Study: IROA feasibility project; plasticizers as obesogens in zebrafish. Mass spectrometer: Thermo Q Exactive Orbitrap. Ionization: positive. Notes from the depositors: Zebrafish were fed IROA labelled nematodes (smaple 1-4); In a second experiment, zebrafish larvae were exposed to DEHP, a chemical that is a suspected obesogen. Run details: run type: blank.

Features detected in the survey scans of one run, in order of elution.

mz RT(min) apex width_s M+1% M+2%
265.178 12.09 2.7e4 3 - -
263.162 12.09 1.8e4 4 - -
83.517 12.10 3.9e4 2 - -
209.190 12.10 8.8e4 5 - -
185.153 12.10 6.2e4 5 11 -
183.137 12.10 4.9e4 5 - -
179.106 12.11 3.1e4 3 - -
181.086 12.12 7.5e4 3 - -
219.138 12.12 7.4e4 3 16 -
238.156 12.12 2.0e4 2 - -
165.054 12.12 3.8e4 2 - -
221.117 12.12 3.4e4 3 - -
183.065 12.12 3.4e4 3 - -
374.164 12.12 3.0e4 3 - -
208.099 12.12 2.6e4 2 - -
318.206 12.12 2.4e4 2 - -
158.040 12.12 2.1e4 34 - -
219.606 12.13 1.1e5 2 29 -
199.093 12.13 8.7e4 3 30 -
328.210 12.13 8.3e4 2 24 -
161.096 12.13 8.1e4 3 - -
151.075 12.13 3.1e4 4 - -
117.102 12.13 1.6e4 13 - -
419.241 12.13 3.5e4 3 28 -
239.201 12.13 2.8e4 3 - -
121.065 12.13 1.9e4 3 - -
257.211 12.13 1.7e4 2 - -
341.196 12.14 2.3e4 2 - -
104.107 12.14 2.0e4 29 - -
82.022 12.14 8.3e4 1 - -
102.007 12.14 5.8e4 7 - -
233.151 12.14 1.8e4 3 - -
241.178 12.15 2.6e4 3 - -
253.179 12.15 1.8e4 7 - -
83.517 12.15 3.9e4 3 - -
186.128 12.16 1.6e4 8 - -
88.023 12.16 1.1e5 5 - -
337.234 12.16 1.8e4 3 - -
83.517 12.17 3.5e4 6 - -
255.121 12.18 2.4e4 3 - -
